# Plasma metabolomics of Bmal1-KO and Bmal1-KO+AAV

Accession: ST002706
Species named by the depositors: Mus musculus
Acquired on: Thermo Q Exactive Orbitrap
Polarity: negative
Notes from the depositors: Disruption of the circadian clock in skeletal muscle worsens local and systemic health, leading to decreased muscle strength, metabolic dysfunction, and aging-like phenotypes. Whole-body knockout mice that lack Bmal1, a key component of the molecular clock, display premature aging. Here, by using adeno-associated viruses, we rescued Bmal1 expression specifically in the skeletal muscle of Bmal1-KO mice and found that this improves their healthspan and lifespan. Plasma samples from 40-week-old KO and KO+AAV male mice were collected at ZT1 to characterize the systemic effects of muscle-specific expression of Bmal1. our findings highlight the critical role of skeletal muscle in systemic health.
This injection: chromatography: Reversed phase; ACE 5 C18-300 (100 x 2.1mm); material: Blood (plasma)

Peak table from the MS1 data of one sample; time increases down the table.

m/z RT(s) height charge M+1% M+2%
336.909 47 3.7e5 - - -
243.917 47 3.6e5 - - -
510.784 47 3.3e5 - - -
512.782 47 2.5e5 - - -
231.027 47 5.5e5 - - -
334.911 47 4.5e5 - - -
394.867 47 3.0e5 - - -
172.852 47 2.7e5 - - -
554.766 47 1.8e5 - - -
568.741 47 1.3e5 - - -
552.768 47 1.2e5 - - -
229.012 47 6.4e5 - - -
197.940 47 6.2e5 - - -
199.936 47 4.2e5 - - -
322.931 47 4.0e5 - - -
173.009 47 3.9e5 - - -
276.953 47 3.4e5 - - -
233.043 47 3.4e5 - - -
454.823 47 3.0e5 - - -
157.008 47 2.7e5 - - -
259.984 47 2.0e5 - - -
250.993 47 1.0e5 - - -
346.923 48 4.8e5 - - -
184.831 48 4.6e5 - - -
245.042 48 4.3e5 - - -
181.038 48 4.0e5 - - -
219.044 48 2.7e5 - - -
142.998 48 1.8e5 - - -
157.014 48 1.5e5 - - -
127.004 48 9.7e4 - - -
240.793 48 3.6e5 - - -
199.019 48 3.5e5 - - -
115.003 48 3.0e5 - - -
350.917 48 2.7e5 - - -
570.739 48 2.7e5 - - -
96.969 48 2.2e5 - - -
133.014 48 1.7e5 - - -
233.023 48 1.3e5 - - -
450.829 48 1.3e5 - - -
154.928 48 5.5e5 - - -
277.033 48 3.8e5 - - -
288.965 48 3.6e5 - - -
452.825 48 3.5e5 - - -
434.855 48 3.1e5 - - -
214.765 48 3.0e5 - - -
162.048 48 1.7e5 - - -
105.019 48 1.2e5 - - -
103.003 48 5.7e5 - - -
249.019 48 5.0e5 - - -
281.004 48 4.6e5 - - -
209.030 48 4.3e5 - - -
286.060 48 4.1e5 - - -
186.829 48 2.6e5 - - -
211.001 48 4.8e5 - - -
205.052 48 4.7e5 - - -
182.834 48 4.0e5 - - -
196.054 48 3.1e5 - - -
365.088 48 1.6e5 - - -
538.574 48 1.5e5 - - -
362.702 48 1.4e5 - - -
259.039 49 4.1e5 - - -
240.032 49 4.0e5 - - -
547.167 49 3.9e5 - - -
141.019 49 1.5e5 - - -
348.724 49 1.1e5 - - -
182.950 49 5.0e5 - - -
243.025 49 4.6e5 - - -
126.987 49 3.1e5 - - -
225.986 49 3.0e5 - - -
332.750 49 2.6e5 - - -
283.945 49 2.4e5 - - -
576.563 49 7.1e5 - - -
425.063 49 4.6e5 - - -
403.082 49 4.4e5 - - -
536.577 49 3.1e5 - - -
456.653 49 3.0e5 - - -
522.600 49 2.6e5 - - -
710.452 49 1.2e5 - - -
446.670 49 5.5e5 - - -
560.590 49 4.4e5 - - -
564.585 49 2.9e5 - - -
636.518 49 2.2e5 - - -
596.531 49 2.2e5 - - -
541.878 49 2.2e5 - - -
243.082 49 1.0e5 - - -
652.494 49 9.4e4 - - -
72.992 49 4.8e5 - - -
406.683 49 2.1e5 - - -
692.480 49 2.1e5 - - -
824.373 49 1.9e5 - - -
184.946 49 1.9e5 - - -
199.969 50 6.1e5 - - -
71.013 50 6.0e5 - - -
467.944 50 4.6e5 - - -
826.369 50 2.6e5 - - -
469.942 50 2.3e5 - - -
197.943 50 2.0e5 - - -
409.986 50 5.6e5 - - -
214.701 50 5.0e5 - - -
187.037 50 4.1e5 - - -
525.903 50 3.1e5 - - -
808.399 50 2.1e5 - - -
634.523 50 2.1e5 - - -
164.028 50 1.9e5 - - -
527.900 50 1.9e5 - - -
411.982 50 1.7e5 - - -
215.360 50 6.3e5 - - -
350.031 50 5.9e5 - - -
407.989 50 5.7e5 - - -
352.027 50 4.7e5 - - -
465.948 50 3.1e5 - - -
558.593 50 3.0e5 - - -
210.954 50 2.9e5 - - -
204.004 50 2.8e5 - - -
217.360 50 2.0e5 - - -
481.921 50 1.8e5 - - -
638.517 50 1.7e5 - - -
514.612 50 1.7e5 - - -
278.092 50 1.6e5 - - -
390.709 50 1.6e5 - - -
556.597 50 8.6e4 - - -
279.089 50 6.6e5 - - -
465.878 50 2.9e5 - - -
220.983 50 2.4e5 - - -
467.875 50 2.3e5 - - -
810.396 50 2.0e5 - - -
448.667 50 2.0e5 - - -
233.050 50 1.9e5 - - -
498.638 50 1.5e5 - - -
523.905 50 1.5e5 - - -
227.983 50 1.5e5 - - -
583.792 50 1.4e5 - - -
814.388 50 1.3e5 - - -
177.905 50 1.3e5 - - -
121.944 50 4.3e5 - - -
407.919 50 3.8e5 - - -
322.083 50 3.6e5 - - -
405.922 50 3.5e5 - - -
137.034 50 2.6e5 - - -
481.852 50 2.6e5 - - -
409.916 50 2.5e5 - - -
354.151 50 2.1e5 - - -
175.072 50 1.8e5 - - -
463.881 50 1.8e5 - - -
222.999 50 1.7e5 - - -
166.044 50 1.5e5 - - -
599.766 50 1.3e5 - - -
597.769 50 1.3e5 - - -
347.964 51 7.5e5 - - -
349.960 51 7.4e5 - - -
302.100 51 3.4e5 - - -
315.093 51 3.1e5 - - -
146.966 51 3.0e5 - - -
423.893 51 3.0e5 - - -
272.053 51 2.7e5 - - -
171.006 51 2.2e5 - - -
351.957 51 2.1e5 - - -
506.626 51 2.0e5 - - -
539.810 51 1.9e5 - - -
523.836 51 1.8e5 - - -
525.833 51 1.6e5 - - -
581.795 51 1.3e5 - - -
620.546 51 1.3e5 - - -
284.073 51 1.2e5 - - -
537.813 51 1.1e5 - - -
794.419 51 1.0e5 - - -
269.050 51 1.0e5 - - -
189.021 51 9.9e4 - - -
164.038 51 5.1e5 - - -
305.979 51 2.9e5 - - -
235.062 51 2.9e5 - - -
248.021 51 2.0e5 - - -
828.366 51 1.6e5 - - -
367.932 51 1.5e5 - - -
90.027 51 1.4e5 - - -
717.681 51 8.7e4 - - -
307.114 51 2.6e5 - - -
365.935 51 2.5e5 - - -
201.053 51 2.1e5 - - -
220.007 51 1.9e5 - - -
175.085 51 1.5e5 - - -
261.026 51 1.4e5 - - -
229.048 51 1.3e5 - - -
141.980 51 1.2e5 - - -
250.018 51 1.0e5 - - -
283.007 51 1.0e5 - - -
452.705 51 9.0e4 - - -
618.549 51 9.0e4 - - -
842.344 51 8.6e4 - - -
144.030 51 8.6e4 - - -
363.938 51 2.4e5 - - -
483.849 51 1.6e5 - - -
479.855 51 1.3e5 - - -
280.103 51 1.0e5 - - -
521.839 51 1.0e5 - - -
425.891 51 9.1e4 - - -
379.082 51 8.9e4 - - -
142.998 51 4.8e5 - - -
377.085 51 3.1e5 - - -
421.896 51 2.1e5 - - -
